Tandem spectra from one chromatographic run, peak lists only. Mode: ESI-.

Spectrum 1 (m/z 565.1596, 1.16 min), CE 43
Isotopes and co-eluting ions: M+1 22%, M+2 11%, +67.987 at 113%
peak_mz   rel_int
===================
102.9571  3
237.0912  100
238.0917  10
239.0775  4

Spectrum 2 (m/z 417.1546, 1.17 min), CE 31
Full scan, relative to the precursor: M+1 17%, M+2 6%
peak_mz   rel_int
===================
112.9864  5
127.0516  3
145.0591  9
146.0655  3
237.0909  100
238.0943  16
239.0891  6

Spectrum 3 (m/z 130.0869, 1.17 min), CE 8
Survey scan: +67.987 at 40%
peak_mz   rel_int
===================
113.0338  9
114.0021  39
114.0170  12
114.0550  5
130.0864  100

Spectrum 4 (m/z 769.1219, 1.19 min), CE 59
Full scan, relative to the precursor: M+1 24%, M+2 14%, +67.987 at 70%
peak_mz   rel_int
===================
102.9560  3
104.0361  2
112.9844  12
124.0046  2
145.0593  4
187.0730  4
237.0908  100
238.0946  14
239.0805  5
239.0952  6
295.0405  2
297.0367  3

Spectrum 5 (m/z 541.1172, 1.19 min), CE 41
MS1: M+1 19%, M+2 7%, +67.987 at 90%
peak_mz   rel_int
===================
102.9473  3
102.9564  4
104.0343  2
104.9391  2
109.0390  3
112.9601  3
112.9855  10
121.0493  3
127.0493  4
128.0348  3
145.0605  16
167.0453  2
173.9671  5
180.0870  4
182.0304  2
187.0727  2
202.0481  8
203.0211  4
203.0845  5
206.0287  5
223.0537  2
237.0911  100
238.0950  11
239.0861  4

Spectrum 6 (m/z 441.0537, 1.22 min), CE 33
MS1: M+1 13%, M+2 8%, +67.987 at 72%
peak_mz   rel_int
===================
102.9562  7
104.0357  3
180.0875  4
187.0678  2
188.0739  2
237.0905  100
238.0918  14
239.0855  3

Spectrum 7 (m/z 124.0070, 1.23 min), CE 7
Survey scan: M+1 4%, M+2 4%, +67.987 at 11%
peak_mz   rel_int
===================
108.3110  8
124.0063  100

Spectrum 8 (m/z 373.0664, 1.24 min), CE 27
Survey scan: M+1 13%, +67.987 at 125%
peak_mz   rel_int
===================
102.9426  7
102.9567  9
104.9537  2
106.9584  2
112.9806  6
113.0718  7
125.0703  2
143.0638  4
143.0824  5
167.0815  2
180.0678  6
180.0882  7
187.0688  8
237.0907  100
238.0928  12
239.0971  5

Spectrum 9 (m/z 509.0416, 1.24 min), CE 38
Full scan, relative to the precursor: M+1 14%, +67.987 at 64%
peak_mz   rel_int
===================
102.9561  12
112.9818  9
145.0616  3
180.0858  3
187.0693  6
209.0517  2
237.0907  100
238.0697  5
238.0929  12
239.0888  9
305.0778  4

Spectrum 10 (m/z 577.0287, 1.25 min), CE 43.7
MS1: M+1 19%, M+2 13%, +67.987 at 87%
peak_mz   rel_int
===================
102.9393  3
102.9571  21
112.9845  29
145.0423  2
147.0497  3
170.9438  2
177.0655  3
180.0820  2
187.0667  8
209.0443  3
237.0901  100
238.0935  14
239.0845  6
305.0759  2

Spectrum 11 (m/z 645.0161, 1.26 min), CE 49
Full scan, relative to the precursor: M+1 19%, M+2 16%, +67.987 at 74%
peak_mz   rel_int
===================
102.9563  31
104.9513  5
112.9849  46
116.0726  4
124.0056  5
125.0704  4
136.9475  2
143.0829  3
145.0597  4
148.0433  3
148.9430  2
167.0420  5
182.0450  3
187.0720  16
202.0412  4
209.0509  13
209.0830  3
213.0434  4
237.0908  100
238.0925  15
238.9321  2
239.0841  10
250.8798  2
277.0396  4
303.0310  2
305.0785  4
344.9963  2
478.8582  3

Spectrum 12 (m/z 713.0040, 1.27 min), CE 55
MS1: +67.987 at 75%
peak_mz   rel_int
===================
102.0385  3
102.9560  31
104.9525  10
106.9797  3
110.0624  3
112.9842  60
113.9803  4
124.0043  3
143.0697  3
145.0620  5
170.9420  3
171.0789  2
174.9554  3
176.0114  2
180.0874  4
187.0713  14
202.0492  3
209.0539  14
213.0466  3
225.0649  3
237.0903  100
238.0889  13
239.0464  2
239.0836  3
245.0375  3
277.0391  4
305.0836  13
307.0750  3

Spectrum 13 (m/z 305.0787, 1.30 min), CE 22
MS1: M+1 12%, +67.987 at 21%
peak_mz   rel_int
===================
101.0252  3
102.9561  28
107.1448  4
112.0395  5
112.9745  3
113.0190  3
126.0581  3
147.0450  3
180.0862  3
187.0710  2
237.0904  100
238.0943  19
239.0838  10
240.0885  2

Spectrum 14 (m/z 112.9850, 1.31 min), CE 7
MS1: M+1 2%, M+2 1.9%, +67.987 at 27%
peak_mz   rel_int
===================
112.9776  100

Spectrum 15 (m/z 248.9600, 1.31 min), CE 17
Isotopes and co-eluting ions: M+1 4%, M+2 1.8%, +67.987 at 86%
peak_mz   rel_int
===================
112.9833  100
124.0072  68
127.0048  5
132.0173  14
132.9881  26
134.9945  12
137.0399  10
144.9457  8
166.0130  11
180.0676  21
190.0066  9
202.9506  16
203.0125  4
232.9194  21

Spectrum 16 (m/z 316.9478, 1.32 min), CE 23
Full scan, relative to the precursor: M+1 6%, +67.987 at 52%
peak_mz   rel_int
===================
102.9383  3
108.9729  3
112.9855  100
113.9837  3
116.0262  4
124.0042  7
130.0471  7
151.0256  5
162.0212  4
167.0194  2
181.9655  2
182.0445  3
199.0108  5
203.0846  3
203.8344  3
204.0234  2
207.9615  5
211.0610  3
235.0737  2
260.9700  4
272.0483  4

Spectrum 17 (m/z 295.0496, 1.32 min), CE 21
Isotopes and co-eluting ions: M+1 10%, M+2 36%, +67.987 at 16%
peak_mz   rel_int
===================
102.9432  2
102.9559  4
106.9787  5
118.0511  3
237.0906  100
238.0677  4
238.0926  14
239.0853  6
295.0477  2

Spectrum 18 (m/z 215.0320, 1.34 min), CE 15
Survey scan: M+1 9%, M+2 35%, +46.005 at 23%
peak_mz   rel_int
===================
101.0693  5
104.9433  29
104.9862  19
114.9971  24
125.8577  16
125.8732  100
126.8793  14
127.0519  14
127.8661  23
142.0427  38
148.9391  24
149.0237  38
154.0718  58
154.0947  49
155.0817  41
171.9929  54
174.0130  45
177.0288  10
195.0023  15
196.9778  19

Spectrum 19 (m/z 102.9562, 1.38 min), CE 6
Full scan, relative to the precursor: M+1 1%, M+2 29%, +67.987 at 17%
peak_mz   rel_int
===================
102.9560  100

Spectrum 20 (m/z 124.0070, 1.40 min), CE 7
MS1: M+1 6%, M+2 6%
peak_mz   rel_int
===================
123.9893  53
124.0081  100

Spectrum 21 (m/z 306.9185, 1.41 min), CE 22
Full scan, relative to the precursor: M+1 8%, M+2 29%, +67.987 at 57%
peak_mz   rel_int
===================
101.0214  8
101.9342  15
102.9552  91
103.0227  15
104.9517  46
112.9861  41
115.0352  13
122.0547  8
124.0172  10
127.0469  10
130.0513  19
130.9594  8
133.9647  9
133.9962  12
143.9833  9
144.0716  12
145.0603  13
161.0092  14
167.0166  25
170.8941  11
174.0759  7
187.0584  13
187.0708  15
188.9975  100
237.0693  9
239.0887  39
246.9572  13
248.9581  27

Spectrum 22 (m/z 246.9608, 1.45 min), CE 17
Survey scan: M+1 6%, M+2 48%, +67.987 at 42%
peak_mz   rel_int
===================
107.0480  3
112.9857  6
116.9958  3
123.0087  6
124.0077  3
133.9784  4
133.9966  2
161.0072  39
164.9763  3
165.9847  5
166.0110  28
166.9844  3
167.0170  3
181.0653  3
182.9954  2
189.0020  100
190.0057  10
203.0349  3

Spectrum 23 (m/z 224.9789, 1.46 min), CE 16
peak_mz   rel_int
===================
123.0003  3
124.0148  46
125.0158  5
167.0193  100
168.0247  9

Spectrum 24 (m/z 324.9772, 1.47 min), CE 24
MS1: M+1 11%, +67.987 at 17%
peak_mz   rel_int
===================
106.9797  3
122.0139  2
124.0052  5
133.9971  6
144.0817  3
147.9037  3
161.0047  14
161.9086  3
162.0091  3
165.9569  3
165.9904  2
166.0133  20
167.0168  6
189.0013  100
189.9965  6
191.0034  2
207.0710  2
210.9850  4
212.9627  3
212.9876  4
218.9697  3
245.9550  3
256.9915  16
263.1072  4

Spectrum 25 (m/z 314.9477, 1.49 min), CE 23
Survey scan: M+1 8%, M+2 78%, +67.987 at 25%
peak_mz   rel_int
===================
112.9854  19
113.9873  2
161.0083  21
163.0134  3
165.9909  2
166.0139  12
167.0046  3
189.0021  100
190.0014  6
246.9306  2
246.9622  19
248.9584  8

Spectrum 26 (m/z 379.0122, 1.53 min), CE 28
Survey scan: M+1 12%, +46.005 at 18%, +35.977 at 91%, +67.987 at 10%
peak_mz   rel_int
===================
123.0144  7
124.0150  27
124.0394  2
134.8667  5
152.8953  5
155.0383  3
161.0078  2
165.0051  3
166.0123  5
167.0196  100
168.0242  16
174.9580  4
176.0069  4
188.9751  5
189.0006  14
199.0015  3
204.9809  3
211.9838  3
221.9570  4
222.9487  5
232.9856  3
237.9849  5
242.9327  3
245.8178  4
246.9599  11
252.8670  4
253.9933  6
254.9915  6

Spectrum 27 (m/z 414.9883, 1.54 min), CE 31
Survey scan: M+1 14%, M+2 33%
peak_mz   rel_int
===================
124.0151  12
167.0207  100
167.9926  2
168.0229  7
188.9984  4
237.0940  2
246.9639  5
253.9868  2

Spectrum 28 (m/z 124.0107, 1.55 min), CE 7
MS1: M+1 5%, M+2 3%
peak_mz   rel_int
===================
124.0068  100

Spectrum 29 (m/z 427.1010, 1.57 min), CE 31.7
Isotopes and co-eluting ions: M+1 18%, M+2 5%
peak_mz   rel_int
===================
114.9898  2
124.0129  12
167.0204  100
168.0219  9
188.9832  3
189.0029  12
237.0896  5
246.9267  2
246.9608  9
248.9359  2

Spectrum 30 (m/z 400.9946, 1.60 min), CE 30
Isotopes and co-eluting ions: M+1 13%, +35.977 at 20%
peak_mz   rel_int
===================
106.0054  8
106.9795  4
124.0148  9
125.0137  4
136.9047  4
160.9904  5
162.0133  9
165.9328  5
166.0132  20
166.0951  4
166.9989  15
167.0201  42
189.0027  94
189.9847  6
231.9979  4
237.0909  9
237.9955  17
238.9924  7
252.9612  4
253.0048  9
253.9902  100
254.9909  13
286.9608  4
307.9854  5
308.9695  4
309.0159  4
357.9856  10
400.9940  4

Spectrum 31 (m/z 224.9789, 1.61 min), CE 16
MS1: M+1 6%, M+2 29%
peak_mz   rel_int
===================
112.9857  2
124.0142  49
125.0180  3
167.0195  100
168.0223  13
169.0195  3

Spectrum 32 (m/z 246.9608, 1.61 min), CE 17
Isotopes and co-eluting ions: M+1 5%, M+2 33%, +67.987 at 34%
peak_mz   rel_int
===================
101.9493  8
106.9831  5
111.0460  5
118.0035  3
122.9887  3
123.0071  4
123.9933  5
124.0120  4
133.9786  4
147.9967  2
150.9511  3
151.9281  3
160.9661  2
160.9943  14
161.0077  41
162.0078  6
166.0125  42
166.9969  3
167.0157  3
189.0029  100
190.0041  14
204.9898  3
228.9496  4
246.9636  3

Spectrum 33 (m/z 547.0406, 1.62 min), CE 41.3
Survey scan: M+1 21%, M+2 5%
peak_mz   rel_int
===================
124.0139  8
167.0204  100
168.0224  6

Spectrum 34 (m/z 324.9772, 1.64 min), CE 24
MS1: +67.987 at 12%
peak_mz   rel_int
===================
124.0167  3
133.9989  3
142.9098  5
152.8829  3
160.8387  11
160.9817  13
161.0040  23
162.0076  4
166.0142  16
166.1611  3
168.0227  10
168.8967  4
176.8817  4
183.0800  3
186.9965  3
187.9986  5
189.0012  100
190.0038  10
191.0081  5
210.9881  6
212.9975  5
213.9085  4
224.8986  3
228.9797  5
256.9920  31
261.7862  3
287.7877  4
307.9713  4

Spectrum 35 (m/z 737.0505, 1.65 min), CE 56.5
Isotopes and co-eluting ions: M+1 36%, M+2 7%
peak_mz   rel_int
===================
124.0143  8
167.0202  100
168.0229  8
189.0030  3
237.9929  2
253.9899  23
254.9926  2
336.0084  2
357.9866  2
400.9925  19
401.9958  4

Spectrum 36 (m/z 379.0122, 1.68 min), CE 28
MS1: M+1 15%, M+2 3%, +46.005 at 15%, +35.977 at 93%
peak_mz   rel_int
===================
106.9765  3
124.0149  13
161.0079  5
167.0208  100
167.9993  3
168.0224  5
182.9720  2
189.0021  14

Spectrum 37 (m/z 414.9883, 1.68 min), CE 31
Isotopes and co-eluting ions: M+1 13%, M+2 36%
peak_mz   rel_int
===================
123.9905  2
124.0148  8
167.0199  100
168.0235  8
189.0019  2

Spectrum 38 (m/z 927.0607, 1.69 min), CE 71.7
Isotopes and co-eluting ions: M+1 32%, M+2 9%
peak_mz   rel_int
===================
124.0091  4
124.9880  2
167.0200  100
168.0235  7
168.9268  2
176.8068  4
188.9979  4
237.9861  4
253.9850  35
254.9939  4
301.9802  2
302.9563  3
302.9811  5
308.0010  5
318.9797  2
332.2639  2
336.0084  3
357.9827  4
358.9641  3
381.0157  2
400.9391  16
400.9943  81
401.9901  8
402.9948  3
487.9624  3
569.9767  3

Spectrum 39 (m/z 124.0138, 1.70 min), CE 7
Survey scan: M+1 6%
peak_mz   rel_int
===================
124.0033  100

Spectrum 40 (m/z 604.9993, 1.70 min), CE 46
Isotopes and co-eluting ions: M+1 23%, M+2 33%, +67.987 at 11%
peak_mz   rel_int
===================
124.0139  7
167.0205  100
168.0205  4
169.0273  2
189.0024  7
246.9618  3
253.9908  14
400.9594  3
400.9962  9

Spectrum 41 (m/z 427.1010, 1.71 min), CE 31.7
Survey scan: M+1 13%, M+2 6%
peak_mz   rel_int
===================
110.8868  2
124.0143  10
125.0170  2
161.9289  2
167.0202  100
168.0232  7
169.0287  2
188.9826  3
189.0022  3
246.9585  4

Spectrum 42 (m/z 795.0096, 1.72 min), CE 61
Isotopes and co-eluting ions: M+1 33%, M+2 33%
peak_mz   rel_int
===================
124.0141  10
125.0177  4
160.9826  3
167.0215  100
168.0196  3
224.9927  3
232.0032  4
237.9935  7
246.9274  3
253.9397  4
253.9892  23
254.9876  4
280.9939  3
302.9835  3
308.0141  8
313.9827  4
329.9966  6
336.0109  3
357.9919  5
378.9571  5
400.9541  10
400.9933  37
401.9973  6
402.9991  4
411.9808  3
569.9681  3
612.9320  3
613.9030  3

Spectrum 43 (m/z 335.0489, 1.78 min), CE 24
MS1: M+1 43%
peak_mz   rel_int
===================
100.0409  3
102.0555  26
124.0150  22
128.0352  29
146.0458  67
167.0203  100
168.0217  10
169.0134  2

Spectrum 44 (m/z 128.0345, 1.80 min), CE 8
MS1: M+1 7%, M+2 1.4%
peak_mz   rel_int
===================
112.0402  9
128.0334  100

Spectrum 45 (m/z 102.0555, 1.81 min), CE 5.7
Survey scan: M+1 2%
peak_mz   rel_int
===================
102.0541  100
102.1866  3

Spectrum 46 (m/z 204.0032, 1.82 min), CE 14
peak_mz   rel_int
===================
100.0415  4
101.0397  2
102.0552  100
103.0452  8
103.0610  5
122.0208  3
124.0352  3
125.8712  2
128.0354  67
129.0371  8
146.0444  85
147.0241  3
147.0476  11
168.0037  4
168.0282  20
185.9774  3
187.9807  3

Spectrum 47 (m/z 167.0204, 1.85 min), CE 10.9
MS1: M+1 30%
peak_mz   rel_int
===================
100.0399  100
123.9933  16
124.0122  41
124.0357  30
125.0050  19
125.0200  38
126.0217  7
167.0189  59

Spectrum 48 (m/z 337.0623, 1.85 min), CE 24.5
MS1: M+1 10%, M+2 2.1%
peak_mz   rel_int
===================
100.0403  3
102.0550  79
103.0591  8
104.0622  4
122.0047  4
124.0355  5
125.0011  4
125.0509  4
128.0329  34
129.0379  13
146.0441  100
146.0786  6
147.0413  12
148.0514  4
151.9927  2
152.9902  3
166.0940  9
167.0150  8
168.0261  18
169.0281  5
190.0026  4
191.9911  2
196.0330  5
228.9145  4
235.9949  4
245.7640  5
319.0003  2
319.0437  4

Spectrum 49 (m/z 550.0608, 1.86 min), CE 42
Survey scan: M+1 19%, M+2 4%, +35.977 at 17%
peak_mz   rel_int
===================
100.0405  3
124.0362  4
130.0118  3
153.8719  3
168.0269  100
168.9965  3
169.0298  5
211.0054  2
237.0693  4
237.0910  3
255.0412  3
255.9860  2
286.0083  4
306.0192  3
359.0462  48
360.0473  8

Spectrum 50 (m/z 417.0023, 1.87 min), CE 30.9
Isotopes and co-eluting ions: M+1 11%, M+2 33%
peak_mz   rel_int
===================
100.0326  3
103.0403  4
122.0052  2
122.0162  3
160.8230  2
166.0005  3
168.0264  100
169.0290  8
214.0232  2
225.9756  3
237.0872  3
241.2208  2
248.0449  3
303.9518  3
338.0164  2
359.0409  45
360.0475  8

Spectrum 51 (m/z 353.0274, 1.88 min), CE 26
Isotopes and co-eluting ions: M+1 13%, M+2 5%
peak_mz   rel_int
===================
101.0423  17
102.0551  14
103.0300  18
104.9526  20
123.0068  18
127.9689  15
146.0404  14
167.0123  15
168.0011  16
168.0257  72
168.9646  18
174.9507  18
176.9322  15
189.9988  16
201.9606  16
210.9962  27
219.9655  13
221.9687  17
225.9724  34
227.9750  26
229.9991  44
237.0889  15
239.0307  19
247.9876  25
249.9646  14
251.9704  20
335.0145  24
353.0284  100

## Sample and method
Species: Homo sapiens
MS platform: Agilent 6550 QTOF
Run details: method: HILIC negative mode; clinical group: unexplained infertility; material: follicular fluid; fertility status: UI; sample source: Follicular fluid
Title: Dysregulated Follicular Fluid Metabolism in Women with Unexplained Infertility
